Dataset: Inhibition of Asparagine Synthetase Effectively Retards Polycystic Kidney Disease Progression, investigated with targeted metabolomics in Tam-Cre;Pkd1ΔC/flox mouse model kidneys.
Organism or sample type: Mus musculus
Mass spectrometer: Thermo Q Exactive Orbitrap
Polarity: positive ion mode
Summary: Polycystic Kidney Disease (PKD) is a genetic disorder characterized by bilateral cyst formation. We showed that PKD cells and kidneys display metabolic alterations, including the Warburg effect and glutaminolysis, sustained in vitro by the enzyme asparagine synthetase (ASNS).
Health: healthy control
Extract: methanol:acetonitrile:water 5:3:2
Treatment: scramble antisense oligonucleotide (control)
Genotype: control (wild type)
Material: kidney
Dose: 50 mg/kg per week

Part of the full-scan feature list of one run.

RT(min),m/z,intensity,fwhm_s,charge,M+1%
0.70,425.044,1.2e5,1,-,-
0.70,249.156,7.9e5,2,-,-
0.70,74.096,2.7e5,16,-,-
0.70,361.222,1.9e5,85,-,-
0.70,206.055,9.9e4,2,-,-
0.71,195.003,2.1e5,4,-,-
0.71,350.003,9.8e4,2,-,-
0.71,256.944,9.2e4,2,-,-
0.71,164.008,8.3e4,2,-,-
0.71,185.960,7.8e4,2,-,-
0.71,348.006,2.1e5,3,-,-
0.71,373.047,1.8e5,7,-,-
0.71,386.026,9.4e4,2,-,-
0.71,237.956,8.8e4,3,-,-
0.71,246.170,3.7e5,3,1,18
0.71,744.083,2.5e5,3,1,32
0.71,236.169,1.3e5,2,-,-
0.71,175.126,8.1e4,2,-,-
0.72,372.545,9.7e5,4,-,-
0.72,275.053,1.9e5,4,-,-
0.72,574.094,8.5e4,2,-,-
0.72,162.076,2.0e6,3,-,-
0.72,173.021,1.1e6,4,-,-
0.72,113.000,1.1e6,5,-,-
0.72,100.076,5.9e5,11,-,-
0.72,155.010,2.8e5,4,-,-
0.72,560.079,2.2e5,2,-,-
0.72,397.987,1.1e5,4,-,-
0.72,215.043,8.9e4,4,-,-
0.72,437.966,8.5e4,3,-,-
0.73,283.175,2.5e5,4,1,19
0.73,326.046,8.2e4,3,-,-
0.73,332.048,7.6e4,2,-,-
0.73,134.027,1.2e6,1,-,-
0.73,274.015,8.5e4,4,-,-
0.73,243.026,7.3e4,4,-,-
0.74,270.933,8.4e4,5,-,-
0.74,137.046,1.4e6,2,-,-
0.74,114.055,1.1e5,69,-,-
0.74,100.989,6.9e4,4,-,-
0.75,140.011,1.5e5,4,-,-
0.75,110.522,1.2e5,2,-,-
0.75,130.159,7.9e4,4,-,-
0.75,231.904,2.0e5,5,-,-
0.75,137.046,1.7e6,1,-,-
0.75,229.907,6.0e5,6,-,-
0.75,148.043,4.5e5,4,-,-
0.75,210.135,1.8e5,2,-,-
0.75,348.857,7.9e4,3,-,-
0.75,176.954,7.4e4,5,-,-
0.76,175.954,1.0e5,6,-,-
0.76,182.104,7.3e4,2,-,-
0.76,448.290,3.3e5,3,1,22
0.76,284.134,1.7e5,2,-,-
0.76,205.064,1.7e5,3,-,-
0.77,261.058,2.7e5,2,-,-
0.77,159.028,1.6e5,3,-,-
0.77,176.952,8.1e4,6,-,-
0.77,131.930,6.3e5,6,-,-
0.77,149.940,4.8e5,6,-,-
0.77,170.961,2.1e5,6,-,-
0.77,151.937,1.4e5,6,-,-
0.77,213.983,1.2e5,5,-,-
0.77,125.986,1.0e5,5,-,-
0.77,175.002,8.6e4,1,-,-
0.77,251.889,8.4e4,4,-,-
0.77,173.957,8.3e4,6,-,-
0.78,133.927,2.0e5,6,-,-
0.78,360.829,1.1e5,3,-,-
0.79,113.071,1.1e5,13,-,-
0.79,96.515,6.7e4,4,-,-
0.79,145.990,3.2e5,4,-,-
0.79,138.495,6.9e4,3,-,-
0.80,105.520,6.2e5,5,-,-
0.80,127.979,6.2e5,4,-,-
0.80,169.006,2.0e5,4,-,-
0.80,126.987,1.8e5,3,-,-
0.80,236.957,1.4e5,8,-,-
0.80,399.504,9.1e4,3,-,-
0.80,191.048,8.7e4,2,-,-
0.80,108.015,7.6e4,5,-,-
0.80,450.019,7.6e4,4,-,-
0.80,113.964,2.3e6,2,-,-
0.80,111.020,1.6e6,6,1,3
0.80,154.990,1.4e6,4,-,-
0.80,112.018,6.0e5,7,-,-
0.80,261.491,3.0e5,4,1,10
0.80,229.975,2.3e5,4,-,-
0.80,88.076,1.6e5,8,-,-
0.80,173.985,9.1e4,8,-,-
0.80,222.012,7.1e4,2,-,-
0.80,168.983,1.6e5,6,-,-
0.80,134.039,9.6e4,4,-,-
0.80,106.520,8.6e4,6,-,-
0.80,106.086,6.9e4,3,-,-
0.81,99.513,1.8e6,1,-,-
0.81,182.029,1.7e5,4,-,-
0.81,428.037,6.3e5,6,1,12
0.81,90.507,3.8e5,4,-,-
0.81,261.995,2.3e5,5,-,-
0.81,222.504,1.4e5,4,-,-
0.81,177.032,8.1e4,4,-,-
0.82,186.993,1.5e5,15,-,-
0.82,345.894,8.1e4,11,-,-
0.82,481.956,6.6e4,5,-,-
0.84,185.983,1.8e5,56,-,-
0.85,137.046,1.1e6,2,-,-
0.85,98.509,1.2e5,1,-,-
0.86,159.969,1.4e6,14,-,-
0.86,309.089,2.2e5,2,-,-
0.86,179.048,1.9e5,2,-,-
0.86,330.073,1.9e5,2,-,-
0.86,278.572,1.8e5,2,-,-
0.86,362.010,1.3e5,2,-,-
0.86,169.036,9.0e4,1,-,-
0.86,224.128,8.9e4,12,-,-
0.86,144.957,8.7e4,24,-,-
0.86,157.974,8.5e4,58,-,-
0.86,77.023,7.9e4,2,-,-
0.86,251.070,5.2e5,2,1,10
0.86,142.966,1.1e5,12,-,-
0.86,222.112,1.1e5,14,-,-
0.86,155.974,8.2e4,46,-,-
0.86,233.059,8.1e4,2,-,-
0.86,169.977,7.6e4,9,-,-
0.86,256.103,6.8e4,3,-,-
0.86,247.129,6.8e4,2,-,-
0.87,148.043,8.9e5,2,1,5
0.87,166.053,5.9e5,2,-,-
0.87,150.058,3.7e5,2,-,-
0.87,613.159,3.2e5,2,1,27
0.87,159.028,2.9e5,2,-,-
0.87,334.043,2.9e5,2,2,21
0.87,193.068,2.8e5,1,-,-
0.87,140.987,2.3e5,2,-,-
0.87,136.062,2.0e5,11,-,-
0.87,137.988,1.8e5,8,-,-
0.87,290.135,1.2e5,2,-,-
0.87,285.993,1.1e5,2,-,-
0.87,169.061,9.3e4,1,-,-
0.87,175.002,8.8e4,2,-,-
0.87,128.951,8.7e4,11,-,-
0.87,99.512,2.0e6,2,-,-
0.87,371.604,1.8e6,1,2,27
0.87,153.041,1.4e6,1,-,-
0.87,130.050,1.2e6,1,1,7
0.87,333.570,9.9e5,2,2,28
0.87,287.980,5.5e5,1,-,-
0.87,113.035,5.4e5,2,-,-
0.87,158.118,4.5e5,2,-,-
0.87,248.149,4.1e5,1,-,-
0.87,360.529,3.4e5,3,2,29
0.87,233.982,3.2e5,1,-,-
0.87,245.077,2.9e5,2,-,-
0.87,666.132,2.8e5,2,1,35
0.87,215.016,2.1e5,2,-,-
0.87,284.099,2.0e5,2,-,-
0.87,250.038,2.0e5,2,-,-
0.87,349.118,1.9e5,2,-,-
0.87,230.982,1.9e5,4,-,-
0.87,233.113,1.6e5,1,-,-
0.87,345.001,1.5e5,2,-,-
0.87,343.094,1.3e5,1,-,-
0.87,108.518,1.3e5,46,-,-
0.87,242.983,1.2e5,2,-,-
0.87,325.056,1.1e5,1,-,-
0.87,205.029,1.0e5,1,-,-
0.87,303.119,1.0e5,2,-,-
0.87,246.030,9.8e4,2,-,-
0.87,261.144,8.6e4,2,-,-
0.87,320.091,8.4e4,1,-,-
0.87,174.034,7.8e4,2,-,-
0.87,275.009,7.5e4,1,-,-
0.87,229.012,7.2e4,4,-,-
0.87,337.080,6.9e4,2,-,-
0.87,470.144,6.7e4,2,-,-
0.88,437.134,1.1e6,1,1,16
0.88,165.055,4.1e5,1,-,-
0.88,608.089,3.5e5,11,-,-
0.88,133.515,2.2e5,2,-,-
0.88,271.001,1.4e5,1,-,-
0.88,269.101,1.0e5,2,-,-
0.88,360.025,1.0e5,1,-,-
0.88,206.048,9.4e4,2,-,-
0.88,152.057,8.0e4,2,-,-
0.88,136.076,7.7e4,2,-,-
0.88,243.006,7.0e4,2,-,-
0.88,260.972,6.8e4,1,-,-
0.88,130.905,6.7e4,3,-,-
0.88,269.088,5.2e5,3,1,9
0.88,261.058,3.3e5,4,-,-
0.88,322.107,2.6e5,2,-,-
0.88,205.064,2.3e5,2,-,-
0.88,662.008,9.3e4,13,-,-
0.89,291.070,1.6e5,3,-,-
0.89,338.102,1.2e5,2,-,-
0.89,172.977,1.8e6,9,-,-
0.90,378.980,7.1e4,15,-,-
0.90,620.982,1.1e5,9,-,-
0.91,170.982,9.8e4,8,-,-
0.91,173.980,8.5e4,11,-,-
0.91,86.097,8.3e5,9,-,-
0.91,204.087,1.3e5,12,-,-
0.92,231.990,1.5e5,9,-,-
0.92,257.007,7.5e4,9,-,-
0.92,213.980,6.3e5,9,1,7
0.92,405.009,2.4e5,15,1,13
0.92,126.972,1.7e5,46,-,-
0.92,255.006,1.5e5,9,-,-
0.92,358.467,7.5e4,6,-,-
0.93,190.988,1.8e5,14,-,-
0.93,244.998,7.3e4,5,-,-
0.93,214.004,9.2e4,14,-,-
0.93,99.056,8.4e4,58,-,-
0.94,131.082,6.9e4,30,-,-
0.95,176.038,2.4e5,7,-,-
0.95,172.977,1.6e6,7,1,4
0.95,101.012,7.6e4,17,-,-
0.95,168.013,7.2e4,9,-,-
0.99,292.202,1.5e5,2,-,-
0.99,147.044,9.2e4,2,-,-
1.00,154.990,1.3e6,10,-,-
1.00,218.959,1.5e5,9,-,-
1.00,276.144,9.6e4,2,-,-
1.02,163.062,9.4e4,9,-,-
1.03,145.032,1.2e5,9,-,-
1.03,300.084,1.0e5,3,-,-
1.03,99.513,2.1e6,1,-,-
1.03,164.054,7.9e4,8,-,-
1.03,260.149,1.1e5,4,-,-
1.04,162.058,1.6e6,9,-,-
1.04,464.081,3.1e5,3,1,17
1.04,113.029,6.8e4,4,-,-
1.05,90.507,4.5e5,11,-,-
1.05,441.189,1.0e5,59,1,25
1.05,218.139,6.4e5,4,1,12
1.05,68.993,3.3e5,13,-,-
1.05,176.013,1.2e5,44,-,-
1.06,111.020,1.8e6,18,-,-
1.06,97.515,1.1e6,26,-,-
1.06,112.018,7.2e5,11,-,-
1.06,99.013,4.9e5,60,-,-
1.06,262.165,1.3e5,4,-,-
1.06,130.008,9.7e4,49,-,-
1.06,119.029,8.1e4,2,-,-
1.08,151.035,8.1e4,52,-,-
1.09,158.003,4.8e5,19,-,-
1.09,68.993,4.0e5,19,-,-
1.09,113.029,6.8e4,2,-,-
1.10,173.078,1.2e5,9,-,-
1.10,143.040,9.0e4,42,-,-
1.10,119.029,8.2e4,1,-,-
1.10,112.528,6.0e5,21,-,-
1.11,99.512,2.3e6,6,-,-
1.11,77.999,6.9e5,33,-,-
1.11,154.990,1.7e6,16,-,-
1.11,131.974,7.9e5,25,-,-
1.12,250.093,2.0e5,6,-,-
1.12,99.513,2.0e6,1,-,-
1.12,98.016,7.5e4,21,-,-
1.13,247.129,7.0e4,14,-,-
1.13,112.520,6.8e4,5,-,-
1.13,90.507,4.2e5,12,-,-
1.14,100.011,6.8e5,13,-,-
1.15,115.964,2.3e5,21,-,-
1.15,113.030,7.7e4,1,-,-
1.15,99.014,1.3e6,59,-,-
1.15,82.537,5.1e5,53,-,-
1.16,99.513,2.2e6,1,-,-
1.16,166.086,8.9e5,5,-,-
1.16,112.528,6.0e5,5,-,-
1.17,176.972,4.5e5,14,-,-
1.18,119.029,8.8e4,4,-,-
1.18,119.086,6.2e5,33,-,-
1.19,87.004,7.9e5,24,-,-
1.19,112.520,6.8e4,4,-,-
1.21,91.006,1.9e5,59,-,-
1.21,113.528,1.0e5,59,-,-
1.22,83.038,7.2e4,25,-,-
1.23,162.998,6.8e4,35,-,-
1.24,125.986,1.3e5,55,-,-
1.24,112.520,7.6e4,16,-,-
1.24,119.029,7.3e4,3,-,-
1.25,97.515,1.0e6,3,-,-
1.25,112.528,6.1e5,11,-,-
1.25,88.509,5.7e5,45,-,-
1.25,121.065,4.0e5,12,-,-
1.25,115.964,2.3e5,4,-,-
1.26,101.096,1.4e5,53,-,-
1.26,78.999,6.6e4,3,-,-
1.28,154.967,1.1e5,50,-,-
1.28,119.029,8.3e4,4,-,-
1.29,186.956,9.0e5,13,-,-
1.29,184.986,5.5e5,52,-,-
1.29,176.972,5.3e5,10,-,-
1.29,130.967,3.0e5,44,-,-
1.29,101.509,1.6e5,59,-,-
1.29,144.982,1.1e5,58,-,-
1.29,170.985,1.0e5,44,-,-
1.29,159.965,9.7e4,43,-,-
1.29,99.512,2.2e6,1,-,-
1.29,87.004,8.5e5,7,-,-
1.32,81.521,4.4e5,52,-,-
1.33,115.964,2.3e5,4,-,-
1.33,119.029,8.2e4,2,-,-
1.34,87.081,2.4e5,50,-,-
1.34,70.013,1.5e5,33,-,-
1.35,143.959,9.0e4,11,-,-
1.35,188.000,8.0e4,57,-,-
1.36,119.086,5.2e5,3,-,-
1.36,223.064,1.0e5,53,-,-
1.36,83.536,7.1e4,2,-,-
1.37,91.028,6.7e4,17,-,-
1.37,119.029,7.7e4,3,-,-
1.38,77.999,6.9e5,5,-,-
1.39,101.012,6.8e4,15,-,-
1.39,139.963,2.2e5,56,-,-
1.39,160.964,7.5e4,35,-,-
1.39,73.532,9.3e4,4,-,-
1.40,90.526,1.1e6,58,-,-
1.40,219.080,8.7e4,14,-,-
1.40,167.013,8.6e4,58,-,-
1.40,99.513,2.2e6,1,-,-
1.40,87.004,8.5e5,24,-,-
1.41,297.082,1.7e5,53,-,-
1.41,166.086,1.6e6,17,1,10
1.41,158.003,4.6e5,1,-,-
1.41,120.081,1.8e5,18,-,-
1.42,113.029,7.5e4,5,-,-
1.43,100.510,1.0e6,12,-,-
1.43,112.528,6.5e5,7,-,-
1.43,158.003,4.6e5,14,-,-
1.43,287.889,2.1e5,39,-,-
1.43,200.000,1.3e5,56,-,-
1.43,154.990,1.6e6,19,-,-
1.43,159.969,1.4e6,43,-,-
1.43,115.964,2.1e5,5,-,-
1.43,304.892,1.4e5,45,-,-
1.43,101.012,7.9e4,2,-,-
1.44,456.168,6.6e4,42,-,-
1.44,79.018,1.8e5,49,-,-
1.44,305.899,7.1e4,35,-,-
1.45,99.512,2.2e6,2,-,-
1.45,176.972,5.4e5,6,-,-
1.45,100.040,8.9e4,69,-,-
1.47,276.897,1.3e5,41,-,-
1.48,99.513,2.1e6,1,-,-
1.48,90.507,4.5e5,7,-,-
1.48,119.029,8.8e4,2,-,-
1.48,115.964,2.1e5,3,-,-
1.48,241.884,7.0e4,51,-,-
1.50,99.513,2.2e6,1,-,-
1.50,131.974,7.2e5,10,-,-
1.50,171.993,4.4e5,46,-,-
1.50,236.939,1.2e5,39,-,-
1.52,161.970,9.9e4,57,-,-
1.52,119.029,7.3e4,4,-,-
1.53,176.972,5.7e5,4,-,-
1.53,101.012,7.8e4,4,-,-
1.54,172.956,3.7e5,3,-,-
1.55,200.972,2.7e5,59,-,-
1.55,255.375,7.8e4,10,-,-
1.56,148.977,2.8e5,41,-,-
1.57,156.966,1.8e5,42,-,-
1.58,99.512,2.3e6,7,-,-
1.60,119.029,6.6e4,2,-,-
1.61,131.904,7.8e4,54,-,-
1.61,104.107,8.2e4,4,-,-
1.61,176.972,6.0e5,13,-,-
1.62,266.883,1.1e5,23,-,-
1.62,146.081,8.2e4,29,-,-
1.63,111.021,1.4e6,2,-,-
1.63,84.045,4.3e5,56,-,-
1.63,343.211,2.6e5,86,-,-
1.64,292.376,1.6e5,9,-,-
1.64,99.044,8.2e4,54,-,-
1.65,114.972,2.1e5,49,-,-
1.66,119.086,5.5e5,12,-,-
1.66,121.065,3.7e5,9,-,-
1.67,99.512,2.1e6,1,-,-
1.69,184.961,6.7e4,36,-,-
1.69,204.967,1.2e5,40,-,-
1.70,186.956,1.1e6,19,1,5
1.70,194.118,2.3e5,2,-,-
1.70,217.105,1.4e5,3,-,-
1.70,89.508,1.3e5,2,-,-
1.70,100.014,1.6e5,17,-,-
1.70,210.112,8.1e4,3,-,-
1.71,497.116,5.5e5,1,2,30
1.71,524.075,1.6e5,1,-,-
1.71,132.102,1.3e5,3,-,-
1.71,523.571,9.2e4,1,-,-
1.72,220.118,4.8e5,2,1,10
1.72,247.167,3.2e5,1,-,-
1.72,332.589,2.4e5,1,-,-
1.72,384.115,2.2e5,1,-,-
1.72,664.172,1.8e5,1,-,-
1.72,359.549,1.3e5,1,-,-
1.72,283.601,9.4e4,1,-,-
1.72,344.582,7.9e5,1,2,24
